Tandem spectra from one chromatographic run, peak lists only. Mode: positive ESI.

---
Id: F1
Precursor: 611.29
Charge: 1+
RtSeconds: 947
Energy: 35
peaks:
  - [195.10, 13]
  - [369.28, 11]
  - [397.34, 45]
  - [398.33, 95]
  - [399.29, 25]
  - [437.26, 14]
  - [448.29, 38]
  - [449.27, 100]
  - [450.36, 26]
  - [578.30, 31]

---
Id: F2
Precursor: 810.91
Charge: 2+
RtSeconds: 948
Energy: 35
peaks:
  - [666.05, 15]
  - [680.11, 48]
  - [722.63, 13]
  - [736.60, 100]
  - [737.46, 9]
  - [787.80, 9]
  - [788.48, 11]
  - [793.19, 8]
  - [1164.51, 19]
  - [1165.55, 12]

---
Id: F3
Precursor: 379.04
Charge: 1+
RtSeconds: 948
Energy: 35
peaks:
  - [310.05, 29]
  - [311.03, 100]

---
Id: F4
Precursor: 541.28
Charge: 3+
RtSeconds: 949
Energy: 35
peaks:
  - [453.91, 2]
  - [491.52, 15]
  - [498.36, 3]
  - [510.00, 10]
  - [525.92, 6]
  - [582.76, 2]
  - [680.24, 7]
  - [736.37, 25]
  - [736.99, 100]

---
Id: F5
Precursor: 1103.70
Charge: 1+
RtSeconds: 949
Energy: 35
peaks:
  - [485.36, 17]
  - [486.27, 29]
  - [487.40, 18]
  - [648.28, 31]
  - [649.26, 25]
  - [665.29, 42]
  - [666.36, 100]
  - [667.42, 88]
  - [1045.46, 25]
  - [1085.58, 45]

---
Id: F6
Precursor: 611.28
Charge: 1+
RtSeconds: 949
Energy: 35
peaks:
  - [195.13, 13]
  - [366.27, 11]
  - [397.25, 41]
  - [398.27, 98]
  - [399.26, 15]
  - [437.24, 12]
  - [448.29, 44]
  - [449.25, 100]
  - [450.23, 18]
  - [578.33, 32]

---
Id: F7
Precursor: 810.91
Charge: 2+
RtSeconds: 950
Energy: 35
peaks:
  - [665.90, 8]
  - [666.51, 8]
  - [679.90, 32]
  - [680.53, 25]
  - [722.71, 13]
  - [736.62, 100]
  - [737.47, 8]
  - [788.05, 21]
  - [1164.55, 19]
  - [1165.61, 8]

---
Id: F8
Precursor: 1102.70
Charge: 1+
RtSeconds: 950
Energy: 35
peaks:
  - [339.17, 9]
  - [485.31, 15]
  - [486.24, 20]
  - [607.50, 10]
  - [647.27, 18]
  - [648.43, 28]
  - [665.28, 78]
  - [666.30, 100]
  - [1044.42, 28]
  - [1084.56, 38]

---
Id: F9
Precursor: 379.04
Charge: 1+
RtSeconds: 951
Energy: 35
peaks:
  - [310.04, 32]
  - [311.03, 100]

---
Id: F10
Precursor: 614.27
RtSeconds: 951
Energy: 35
peaks:
  - [400.52, 60]
  - [434.16, 26]
  - [451.28, 58]
  - [456.00, 25]
  - [548.31, 55]
  - [582.41, 52]
  - [596.27, 64]
  - [596.93, 100]
  - [602.31, 95]
  - [605.49, 27]

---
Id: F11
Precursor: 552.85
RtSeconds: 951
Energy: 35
peaks:
  - [425.65, 38]
  - [461.12, 47]
  - [481.04, 41]
  - [496.11, 47]
  - [518.60, 37]
  - [527.84, 100]
  - [532.24, 64]
  - [538.48, 56]
  - [541.55, 65]
  - [542.28, 50]

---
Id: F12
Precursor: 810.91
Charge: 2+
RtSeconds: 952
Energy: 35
peaks:
  - [666.09, 14]
  - [680.04, 49]
  - [722.66, 14]
  - [736.61, 100]
  - [737.46, 10]
  - [788.11, 19]
  - [793.66, 8]
  - [1065.51, 7]
  - [1164.51, 18]
  - [1165.53, 9]

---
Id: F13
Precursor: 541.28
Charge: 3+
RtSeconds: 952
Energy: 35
peaks:
  - [491.68, 15]
  - [498.03, 5]
  - [509.81, 10]
  - [525.95, 7]
  - [583.08, 3]
  - [680.26, 6]
  - [736.77, 100]
  - [737.43, 22]

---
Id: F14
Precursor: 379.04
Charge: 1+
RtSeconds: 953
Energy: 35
peaks:
  - [310.05, 33]
  - [311.02, 100]

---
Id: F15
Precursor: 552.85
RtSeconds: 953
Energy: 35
peaks:
  - [324.20, 39]
  - [325.26, 34]
  - [439.07, 39]
  - [451.52, 19]
  - [455.15, 100]
  - [468.39, 19]
  - [498.32, 28]
  - [538.57, 35]
  - [542.11, 20]
  - [547.61, 17]

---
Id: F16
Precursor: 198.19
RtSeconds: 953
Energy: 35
peaks:
  - [69.06, 47]
  - [81.14, 38]
  - [83.09, 100]
  - [93.10, 44]
  - [95.09, 38]
  - [97.06, 95]
  - [107.06, 44]
  - [111.16, 31]
  - [114.05, 29]
  - [121.11, 43]

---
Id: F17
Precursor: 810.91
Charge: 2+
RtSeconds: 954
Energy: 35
peaks:
  - [666.07, 11]
  - [679.85, 29]
  - [680.49, 19]
  - [722.70, 15]
  - [736.61, 100]
  - [737.49, 8]
  - [788.17, 18]
  - [1164.60, 15]
  - [1165.54, 8]
  - [1221.57, 7]

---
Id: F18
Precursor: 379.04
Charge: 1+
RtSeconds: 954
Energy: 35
peaks:
  - [310.02, 29]
  - [310.99, 100]

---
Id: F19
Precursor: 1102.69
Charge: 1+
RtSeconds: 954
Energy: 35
peaks:
  - [485.27, 20]
  - [486.23, 22]
  - [647.32, 25]
  - [648.40, 31]
  - [665.28, 84]
  - [666.33, 100]
  - [892.43, 12]
  - [1044.50, 19]
  - [1084.03, 22]
  - [1084.78, 34]

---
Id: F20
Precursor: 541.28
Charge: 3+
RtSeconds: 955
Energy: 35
peaks:
  - [491.64, 12]
  - [498.07, 2]
  - [510.04, 9]
  - [526.02, 3]
  - [680.25, 5]
  - [736.93, 100]

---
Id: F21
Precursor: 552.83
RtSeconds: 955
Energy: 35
peaks:
  - [324.29, 29]
  - [325.39, 23]
  - [455.12, 100]
  - [468.37, 29]
  - [488.98, 29]
  - [522.02, 26]
  - [533.52, 38]
  - [534.20, 27]
  - [536.24, 25]
  - [542.04, 79]

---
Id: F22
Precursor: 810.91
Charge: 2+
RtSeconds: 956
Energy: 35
peaks:
  - [665.85, 16]
  - [680.05, 75]
  - [722.64, 17]
  - [736.35, 100]
  - [737.02, 81]
  - [788.11, 37]
  - [1065.52, 10]
  - [1164.60, 26]
  - [1165.62, 16]
  - [1221.55, 12]

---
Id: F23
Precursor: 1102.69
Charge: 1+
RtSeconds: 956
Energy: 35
peaks:
  - [485.27, 22]
  - [486.31, 21]
  - [647.33, 24]
  - [648.38, 24]
  - [665.27, 100]
  - [666.40, 69]
  - [892.42, 14]
  - [1044.49, 17]
  - [1083.49, 17]
  - [1084.50, 36]

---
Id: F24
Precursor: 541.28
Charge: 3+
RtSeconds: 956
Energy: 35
peaks:
  - [482.35, 3]
  - [491.53, 12]
  - [498.07, 4]
  - [509.78, 10]
  - [525.80, 8]
  - [582.78, 3]
  - [626.32, 2]
  - [680.24, 6]
  - [736.77, 100]
  - [737.48, 9]

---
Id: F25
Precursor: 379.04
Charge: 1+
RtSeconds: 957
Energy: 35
peaks:
  - [310.12, 40]
  - [311.04, 100]

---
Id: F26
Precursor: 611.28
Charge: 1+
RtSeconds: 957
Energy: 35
peaks:
  - [195.16, 14]
  - [397.25, 43]
  - [398.24, 95]
  - [399.32, 21]
  - [437.27, 15]
  - [448.25, 39]
  - [449.19, 100]
  - [450.18, 31]
  - [578.31, 30]
  - [579.43, 13]

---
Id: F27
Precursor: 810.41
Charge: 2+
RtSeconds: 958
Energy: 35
peaks:
  - [666.10, 14]
  - [680.05, 54]
  - [723.07, 8]
  - [736.55, 100]
  - [737.43, 11]
  - [787.88, 8]
  - [788.52, 13]
  - [1065.53, 8]
  - [1164.52, 17]
  - [1165.52, 11]

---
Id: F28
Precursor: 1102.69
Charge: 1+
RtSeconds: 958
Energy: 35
peaks:
  - [485.24, 28]
  - [486.28, 19]
  - [647.33, 25]
  - [648.37, 25]
  - [665.29, 100]
  - [666.31, 78]
  - [892.46, 16]
  - [1044.57, 30]
  - [1083.68, 15]
  - [1084.65, 49]

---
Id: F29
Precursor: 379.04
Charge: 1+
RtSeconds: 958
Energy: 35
peaks:
  - [310.06, 32]
  - [311.02, 100]

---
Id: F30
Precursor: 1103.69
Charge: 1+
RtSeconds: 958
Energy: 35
peaks:
  - [486.35, 13]
  - [608.36, 17]
  - [648.37, 18]
  - [649.44, 14]
  - [665.41, 59]
  - [666.50, 100]
  - [667.41, 60]
  - [1045.65, 18]
  - [1085.01, 13]
  - [1085.65, 32]

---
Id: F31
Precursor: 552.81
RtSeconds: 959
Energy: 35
peaks:
  - [407.49, 42]
  - [438.97, 74]
  - [451.25, 98]
  - [455.22, 95]
  - [457.16, 57]
  - [481.35, 43]
  - [519.50, 95]
  - [527.71, 61]
  - [538.70, 49]
  - [541.95, 100]

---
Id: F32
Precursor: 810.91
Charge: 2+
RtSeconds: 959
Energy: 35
peaks:
  - [666.03, 25]
  - [679.82, 57]
  - [680.55, 55]
  - [722.49, 17]
  - [736.34, 93]
  - [737.00, 100]
  - [788.14, 39]
  - [793.24, 17]
  - [1164.56, 33]
  - [1165.55, 18]

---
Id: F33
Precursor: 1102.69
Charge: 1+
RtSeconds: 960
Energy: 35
peaks:
  - [485.28, 18]
  - [486.30, 24]
  - [647.23, 25]
  - [648.28, 33]
  - [665.31, 95]
  - [666.41, 100]
  - [892.40, 11]
  - [1044.51, 18]
  - [1083.72, 12]
  - [1084.69, 44]

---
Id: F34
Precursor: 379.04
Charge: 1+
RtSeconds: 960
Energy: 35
peaks:
  - [310.16, 45]
  - [310.99, 100]

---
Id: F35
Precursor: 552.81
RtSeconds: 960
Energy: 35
peaks:
  - [324.22, 74]
  - [325.17, 65]
  - [439.37, 74]
  - [451.52, 66]
  - [472.56, 68]
  - [473.75, 100]
  - [488.65, 63]
  - [533.34, 91]
  - [538.01, 87]
  - [541.92, 67]

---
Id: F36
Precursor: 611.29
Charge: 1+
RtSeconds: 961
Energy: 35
peaks:
  - [195.09, 16]
  - [366.28, 12]
  - [369.23, 12]
  - [397.33, 54]
  - [398.30, 95]
  - [399.33, 19]
  - [448.32, 41]
  - [449.27, 100]
  - [450.36, 24]
  - [578.30, 29]

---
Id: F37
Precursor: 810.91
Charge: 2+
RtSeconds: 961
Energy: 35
peaks:
  - [666.09, 13]
  - [679.81, 27]
  - [680.47, 24]
  - [722.68, 12]
  - [736.59, 100]
  - [737.48, 8]
  - [787.80, 9]
  - [788.59, 10]
  - [1164.54, 16]
  - [1165.58, 9]

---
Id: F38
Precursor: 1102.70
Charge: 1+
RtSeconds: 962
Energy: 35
peaks:
  - [485.41, 22]
  - [486.39, 22]
  - [647.28, 33]
  - [648.29, 34]
  - [665.29, 100]
  - [666.29, 78]
  - [892.52, 9]
  - [1044.43, 29]
  - [1084.05, 26]
  - [1084.68, 34]

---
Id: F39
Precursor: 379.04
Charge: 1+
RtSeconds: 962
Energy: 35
peaks:
  - [310.00, 32]
  - [311.00, 100]

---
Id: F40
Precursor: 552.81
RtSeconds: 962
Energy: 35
peaks:
  - [211.16, 26]
  - [391.05, 23]
  - [425.72, 53]
  - [457.10, 100]
  - [481.35, 34]
  - [518.55, 32]
  - [519.93, 38]
  - [529.53, 46]
  - [538.55, 22]
  - [547.25, 38]

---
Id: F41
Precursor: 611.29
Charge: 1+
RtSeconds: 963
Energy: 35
peaks:
  - [195.13, 14]
  - [366.26, 13]
  - [397.31, 36]
  - [398.29, 94]
  - [399.28, 24]
  - [437.31, 12]
  - [448.27, 41]
  - [449.28, 100]
  - [450.32, 24]
  - [578.27, 31]

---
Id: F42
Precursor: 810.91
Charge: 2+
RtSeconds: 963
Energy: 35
peaks:
  - [666.07, 11]
  - [680.08, 58]
  - [736.62, 100]
  - [737.51, 10]
  - [788.17, 20]
  - [793.24, 9]
  - [1065.53, 8]
  - [1164.54, 15]
  - [1165.52, 11]
  - [1221.62, 7]

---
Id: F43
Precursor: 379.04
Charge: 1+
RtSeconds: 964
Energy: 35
peaks:
  - [310.17, 45]
  - [311.03, 100]

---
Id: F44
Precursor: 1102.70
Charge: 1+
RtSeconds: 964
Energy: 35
peaks:
  - [485.29, 24]
  - [486.27, 19]
  - [647.32, 32]
  - [648.37, 20]
  - [665.27, 100]
  - [666.29, 63]
  - [1043.66, 14]
  - [1044.52, 17]
  - [1083.64, 15]
  - [1084.58, 44]

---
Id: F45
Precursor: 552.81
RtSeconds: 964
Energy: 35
peaks:
  - [324.26, 89]
  - [325.23, 90]
  - [457.14, 89]
  - [460.67, 60]
  - [477.08, 63]
  - [505.02, 50]
  - [510.53, 53]
  - [520.14, 94]
  - [533.56, 100]
  - [542.09, 83]

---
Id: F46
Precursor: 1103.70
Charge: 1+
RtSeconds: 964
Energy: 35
peaks:
  - [486.36, 19]
  - [487.34, 15]
  - [647.70, 12]
  - [648.55, 22]
  - [649.58, 15]
  - [665.30, 27]
  - [666.37, 100]
  - [667.43, 82]
  - [1045.58, 22]
  - [1085.63, 52]

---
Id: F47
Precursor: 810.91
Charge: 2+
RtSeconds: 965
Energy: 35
peaks:
  - [666.13, 13]
  - [680.10, 49]
  - [723.10, 7]
  - [736.61, 100]
  - [737.44, 9]
  - [788.17, 15]
  - [793.25, 8]
  - [1164.55, 15]
  - [1165.58, 8]
  - [1221.58, 6]

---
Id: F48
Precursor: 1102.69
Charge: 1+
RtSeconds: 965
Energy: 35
peaks:
  - [485.39, 21]
  - [486.31, 23]
  - [647.32, 31]
  - [648.45, 20]
  - [665.25, 100]
  - [666.39, 65]
  - [892.37, 14]
  - [1044.41, 19]
  - [1083.61, 16]
  - [1084.62, 34]

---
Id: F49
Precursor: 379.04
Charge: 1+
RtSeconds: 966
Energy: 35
peaks:
  - [310.00, 30]
  - [310.99, 100]

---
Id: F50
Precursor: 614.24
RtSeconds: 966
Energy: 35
peaks:
  - [399.23, 17]
  - [401.47, 45]
  - [451.16, 16]
  - [525.28, 29]
  - [526.05, 21]
  - [539.19, 17]
  - [566.70, 38]
  - [581.41, 14]
  - [592.02, 18]
  - [596.76, 100]

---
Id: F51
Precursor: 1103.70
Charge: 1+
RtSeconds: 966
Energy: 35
peaks:
  - [486.36, 14]
  - [648.35, 21]
  - [649.37, 19]
  - [665.24, 31]
  - [666.38, 100]
  - [667.31, 72]
  - [893.43, 14]
  - [972.60, 13]
  - [1045.48, 25]
  - [1085.65, 50]

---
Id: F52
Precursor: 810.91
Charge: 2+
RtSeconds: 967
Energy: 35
peaks:
  - [666.09, 23]
  - [679.82, 51]
  - [680.52, 42]
  - [722.72, 21]
  - [736.33, 100]
  - [737.02, 79]
  - [788.08, 31]
  - [1164.56, 27]
  - [1165.62, 16]
  - [1221.53, 15]

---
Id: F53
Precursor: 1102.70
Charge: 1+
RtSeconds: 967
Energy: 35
peaks:
  - [485.34, 20]
  - [486.23, 22]
  - [607.32, 11]
  - [647.32, 21]
  - [648.41, 27]
  - [665.31, 100]
  - [666.38, 88]
  - [1044.43, 19]
  - [1083.77, 15]
  - [1084.58, 38]

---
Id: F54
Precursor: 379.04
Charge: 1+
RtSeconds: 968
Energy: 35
peaks:
  - [309.97, 30]
  - [310.98, 100]

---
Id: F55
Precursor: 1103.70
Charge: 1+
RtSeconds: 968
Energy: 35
peaks:
  - [487.22, 16]
  - [608.52, 16]
  - [648.34, 28]
  - [649.23, 22]
  - [665.50, 72]
  - [666.36, 100]
  - [667.25, 88]
  - [1045.43, 48]
  - [1085.12, 18]
  - [1085.76, 35]

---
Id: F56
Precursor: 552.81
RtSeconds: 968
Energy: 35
peaks:
  - [407.33, 57]
  - [425.84, 87]
  - [454.85, 55]
  - [473.69, 61]
  - [481.22, 72]
  - [490.81, 55]
  - [495.68, 100]
  - [504.67, 69]
  - [534.20, 48]
  - [541.69, 76]

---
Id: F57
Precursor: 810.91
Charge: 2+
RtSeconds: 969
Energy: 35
peaks:
  - [666.12, 21]
  - [680.09, 85]
  - [722.71, 20]
  - [736.39, 100]
  - [737.04, 87]
  - [788.10, 29]
  - [793.51, 17]
  - [1164.56, 31]
  - [1165.59, 15]
  - [1221.58, 13]

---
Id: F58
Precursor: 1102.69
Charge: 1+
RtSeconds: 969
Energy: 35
peaks:
  - [485.37, 19]
  - [486.30, 18]
  - [607.33, 9]
  - [647.36, 33]
  - [648.40, 13]
  - [665.29, 100]
  - [666.36, 57]
  - [1044.46, 15]
  - [1083.49, 17]
  - [1084.56, 29]

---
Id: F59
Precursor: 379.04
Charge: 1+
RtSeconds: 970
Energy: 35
peaks:
  - [310.04, 33]
  - [310.99, 100]

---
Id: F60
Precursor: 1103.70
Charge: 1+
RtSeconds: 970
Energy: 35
peaks:
  - [486.42, 15]
  - [608.33, 13]
  - [648.30, 29]
  - [649.40, 14]
  - [665.43, 48]
  - [666.28, 100]
  - [667.24, 82]
  - [893.40, 20]
  - [1045.60, 33]
  - [1085.56, 40]

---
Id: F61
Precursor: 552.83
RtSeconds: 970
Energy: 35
peaks:
  - [396.26, 22]
  - [425.75, 29]
  - [451.23, 29]
  - [457.08, 21]
  - [468.20, 18]
  - [473.78, 19]
  - [481.10, 31]
  - [534.14, 32]
  - [538.36, 42]
  - [541.76, 100]

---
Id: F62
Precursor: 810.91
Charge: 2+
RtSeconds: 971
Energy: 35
peaks:
  - [666.13, 30]
  - [679.91, 60]
  - [680.58, 34]
  - [722.69, 26]
  - [736.28, 100]
  - [737.08, 94]
  - [788.16, 33]
  - [1164.53, 26]
  - [1165.51, 16]
  - [1221.60, 14]

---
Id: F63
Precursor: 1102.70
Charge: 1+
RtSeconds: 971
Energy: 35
peaks:
  - [485.41, 20]
  - [486.38, 19]
  - [608.40, 12]
  - [647.38, 33]
  - [648.31, 29]
  - [665.30, 85]
  - [666.33, 100]
  - [892.38, 11]
  - [1044.48, 24]
  - [1084.66, 56]

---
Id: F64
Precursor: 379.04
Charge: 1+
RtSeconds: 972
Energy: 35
peaks:
  - [310.12, 40]
  - [311.03, 100]

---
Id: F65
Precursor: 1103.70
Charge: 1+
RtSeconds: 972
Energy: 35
peaks:
  - [485.34, 15]
  - [486.40, 21]
  - [647.46, 14]
  - [648.25, 19]
  - [649.37, 17]
  - [665.45, 41]
  - [666.52, 100]
  - [667.39, 61]
  - [1045.42, 27]
  - [1085.72, 38]

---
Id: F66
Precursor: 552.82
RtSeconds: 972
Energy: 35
peaks:
  - [325.25, 83]
  - [426.07, 100]
  - [457.15, 69]
  - [481.32, 70]
  - [495.57, 64]
  - [510.73, 53]
  - [533.47, 55]
  - [542.11, 57]
  - [543.46, 85]
  - [544.22, 59]

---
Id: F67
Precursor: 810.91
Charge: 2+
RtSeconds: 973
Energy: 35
peaks:
  - [666.09, 15]
  - [679.83, 27]
  - [680.51, 31]
  - [722.70, 17]
  - [736.60, 100]
  - [737.48, 9]
  - [788.14, 22]
  - [793.42, 12]
  - [1164.50, 19]
  - [1165.56, 11]

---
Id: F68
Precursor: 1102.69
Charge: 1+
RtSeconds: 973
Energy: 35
peaks:
  - [485.30, 23]
  - [486.32, 13]
  - [647.32, 34]
  - [648.31, 20]
  - [665.28, 100]
  - [666.34, 63]
  - [892.55, 12]
  - [1044.55, 20]
  - [1083.63, 15]
  - [1084.53, 29]

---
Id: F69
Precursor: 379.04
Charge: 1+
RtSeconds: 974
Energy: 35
peaks:
  - [310.02, 32]
  - [311.00, 100]

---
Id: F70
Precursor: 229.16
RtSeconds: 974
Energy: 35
peaks:
  - [70.07, 3]
  - [86.08, 6]
  - [116.10, 100]

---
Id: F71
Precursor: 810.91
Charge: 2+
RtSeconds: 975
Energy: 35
peaks:
  - [665.78, 8]
  - [680.06, 48]
  - [722.64, 12]
  - [736.60, 100]
  - [737.47, 11]
  - [787.93, 9]
  - [788.64, 13]
  - [1065.44, 9]
  - [1164.53, 17]
  - [1165.53, 9]

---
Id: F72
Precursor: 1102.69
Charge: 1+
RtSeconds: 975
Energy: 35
peaks:
  - [485.34, 18]
  - [486.33, 22]
  - [607.41, 13]
  - [647.34, 28]
  - [648.38, 25]
  - [665.32, 100]
  - [666.41, 98]
  - [1044.55, 33]
  - [1083.42, 11]
  - [1084.67, 49]

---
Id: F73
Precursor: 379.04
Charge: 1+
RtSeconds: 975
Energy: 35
peaks:
  - [310.01, 30]
  - [310.99, 100]

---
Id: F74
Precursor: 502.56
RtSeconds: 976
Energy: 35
peaks:
  - [179.17, 55]
  - [308.24, 98]
  - [355.29, 28]
  - [386.45, 25]
  - [415.47, 20]
  - [453.28, 23]
  - [456.19, 23]
  - [458.42, 32]
  - [484.17, 100]
  - [485.08, 46]

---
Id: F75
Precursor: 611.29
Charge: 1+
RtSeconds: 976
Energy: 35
peaks:
  - [195.09, 12]
  - [366.31, 13]
  - [397.34, 44]
  - [398.30, 89]
  - [399.27, 22]
  - [437.22, 12]
  - [448.29, 43]
  - [449.29, 100]
  - [450.25, 25]
  - [578.29, 30]

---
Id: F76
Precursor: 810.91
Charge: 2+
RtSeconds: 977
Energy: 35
peaks:
  - [665.85, 7]
  - [666.62, 7]
  - [680.14, 47]
  - [736.62, 100]
  - [737.46, 11]
  - [788.11, 18]
  - [793.37, 11]
  - [1065.53, 8]
  - [1164.50, 16]
  - [1165.57, 11]

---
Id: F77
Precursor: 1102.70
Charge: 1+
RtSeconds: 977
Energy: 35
peaks:
  - [485.37, 18]
  - [486.35, 23]
  - [647.57, 27]
  - [648.44, 21]
  - [665.32, 70]
  - [666.37, 100]
  - [892.41, 15]
  - [971.57, 9]
  - [1044.48, 30]
  - [1084.55, 49]

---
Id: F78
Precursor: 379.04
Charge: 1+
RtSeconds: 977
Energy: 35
peaks:
  - [309.99, 30]
  - [310.99, 100]

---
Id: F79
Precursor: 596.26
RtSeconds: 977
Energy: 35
peaks:
  - [222.18, 23]
  - [366.18, 22]
  - [368.44, 29]
  - [401.25, 27]
  - [402.37, 21]
  - [420.25, 78]
  - [435.21, 45]
  - [564.56, 48]
  - [578.28, 100]
  - [588.02, 23]

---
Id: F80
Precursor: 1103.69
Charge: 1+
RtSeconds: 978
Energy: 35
peaks:
  - [486.45, 29]
  - [487.35, 21]
  - [608.36, 13]
  - [648.43, 27]
  - [649.31, 24]
  - [665.32, 56]
  - [666.28, 100]
  - [667.39, 70]
  - [1045.38, 29]
  - [1085.72, 39]

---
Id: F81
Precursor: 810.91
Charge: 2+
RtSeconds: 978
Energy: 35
peaks:
  - [665.80, 9]
  - [666.43, 11]
  - [680.08, 43]
  - [722.71, 11]
  - [736.58, 100]
  - [737.44, 12]
  - [787.86, 13]
  - [788.59, 8]
  - [1164.60, 15]
  - [1221.57, 8]

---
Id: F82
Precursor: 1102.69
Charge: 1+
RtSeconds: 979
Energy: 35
peaks:
  - [485.37, 17]
  - [486.30, 17]
  - [647.33, 23]
  - [648.32, 30]
  - [665.31, 89]
  - [666.41, 100]
  - [892.48, 10]
  - [893.49, 13]
  - [1044.64, 28]
  - [1084.70, 47]

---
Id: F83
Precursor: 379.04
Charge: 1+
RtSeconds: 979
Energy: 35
peaks:
  - [310.02, 29]
  - [311.04, 100]

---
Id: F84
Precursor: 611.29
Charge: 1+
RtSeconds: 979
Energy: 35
peaks:
  - [195.16, 13]
  - [366.29, 14]
  - [397.26, 41]
  - [398.26, 97]
  - [399.37, 19]
  - [437.20, 12]
  - [448.24, 40]
  - [449.21, 100]
  - [450.23, 20]
  - [578.32, 29]

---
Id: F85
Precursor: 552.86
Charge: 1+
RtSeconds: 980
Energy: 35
peaks:
  - [332.89, 35]
  - [425.90, 29]
  - [451.71, 35]
  - [457.06, 33]
  - [466.43, 32]
  - [468.24, 59]
  - [481.36, 45]
  - [527.79, 41]
  - [533.86, 48]
  - [541.97, 100]

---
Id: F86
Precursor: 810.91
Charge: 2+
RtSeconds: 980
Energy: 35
peaks:
  - [666.10, 19]
  - [680.08, 71]
  - [722.65, 19]
  - [736.39, 100]
  - [737.03, 84]
  - [788.17, 30]
  - [793.29, 15]
  - [1065.53, 16]
  - [1164.57, 28]
  - [1221.66, 14]

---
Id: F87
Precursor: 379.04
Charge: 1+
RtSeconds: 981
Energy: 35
peaks:
  - [310.07, 30]
  - [311.03, 100]

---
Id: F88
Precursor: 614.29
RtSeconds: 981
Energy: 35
peaks:
  - [218.02, 31]
  - [401.40, 32]
  - [452.24, 26]
  - [527.22, 34]
  - [539.41, 35]
  - [549.22, 31]
  - [555.70, 38]
  - [559.30, 39]
  - [596.53, 58]
  - [597.47, 100]

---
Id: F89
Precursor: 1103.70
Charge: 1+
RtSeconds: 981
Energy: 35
peaks:
  - [486.51, 39]
  - [608.42, 28]
  - [647.69, 30]
  - [649.16, 25]
  - [665.46, 62]
  - [666.27, 97]
  - [667.25, 100]
  - [893.08, 31]
  - [1045.39, 54]
  - [1085.72, 69]

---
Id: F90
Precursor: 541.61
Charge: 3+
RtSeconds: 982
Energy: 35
peaks:
  - [491.77, 17]
  - [498.13, 6]
  - [510.06, 16]
  - [526.01, 6]
  - [627.38, 2]
  - [680.43, 4]
  - [736.70, 51]
  - [737.41, 100]
  - [808.35, 2]
  - [1223.22, 3]

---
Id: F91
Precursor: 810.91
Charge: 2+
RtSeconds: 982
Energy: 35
peaks:
  - [666.00, 20]
  - [679.85, 54]
  - [680.51, 35]
  - [722.67, 21]
  - [736.40, 100]
  - [737.07, 76]
  - [787.88, 16]
  - [788.57, 16]
  - [1164.59, 28]
  - [1165.55, 17]

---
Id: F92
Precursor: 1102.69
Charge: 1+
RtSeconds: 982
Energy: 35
peaks:
  - [485.36, 28]
  - [486.34, 17]
  - [608.37, 11]
  - [647.28, 31]
  - [648.39, 29]
  - [665.31, 100]
  - [666.35, 90]
  - [1044.43, 35]
  - [1083.56, 12]
  - [1084.64, 37]

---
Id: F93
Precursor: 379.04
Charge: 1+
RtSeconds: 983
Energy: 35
peaks:
  - [310.04, 29]
  - [311.05, 100]

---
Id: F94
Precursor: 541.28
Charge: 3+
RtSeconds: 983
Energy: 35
peaks:
  - [491.64, 12]
  - [498.24, 2]
  - [509.96, 5]
  - [526.09, 6]
  - [583.14, 2]
  - [680.29, 6]
  - [736.90, 100]

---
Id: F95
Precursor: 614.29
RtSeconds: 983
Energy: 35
peaks:
  - [369.38, 29]
  - [399.93, 26]
  - [448.37, 22]
  - [451.30, 23]
  - [530.25, 25]
  - [539.46, 48]
  - [566.88, 33]
  - [581.28, 31]
  - [582.86, 33]
  - [596.76, 100]

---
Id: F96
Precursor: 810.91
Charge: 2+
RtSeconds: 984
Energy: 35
peaks:
  - [666.04, 27]
  - [679.86, 56]
  - [680.56, 50]
  - [722.63, 27]
  - [736.38, 100]
  - [737.01, 77]
  - [787.87, 28]
  - [788.66, 25]
  - [1164.58, 36]
  - [1165.55, 18]

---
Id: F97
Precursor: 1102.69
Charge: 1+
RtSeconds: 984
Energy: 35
peaks:
  - [485.34, 21]
  - [486.33, 25]
  - [608.38, 11]
  - [647.38, 24]
  - [648.47, 24]
  - [665.28, 97]
  - [666.25, 100]
  - [892.44, 16]
  - [1044.43, 28]
  - [1084.59, 61]

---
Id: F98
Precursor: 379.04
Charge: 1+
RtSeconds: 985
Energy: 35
peaks:
  - [310.00, 35]
  - [311.02, 100]

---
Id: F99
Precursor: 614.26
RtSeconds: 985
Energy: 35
peaks:
  - [448.37, 21]
  - [452.31, 29]
  - [531.13, 24]
  - [539.09, 14]
  - [555.41, 19]
  - [581.30, 27]
  - [591.27, 30]
  - [596.72, 100]
  - [602.56, 24]
  - [605.08, 14]

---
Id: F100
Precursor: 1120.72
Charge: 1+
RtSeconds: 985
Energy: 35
peaks:
  - [801.58, 19]
  - [948.83, 23]
  - [990.18, 61]
  - [1010.55, 83]
  - [1090.90, 100]
  - [1093.58, 69]
  - [1102.30, 65]

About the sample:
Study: Comparison of leaf metabolites among spinach varieties 2
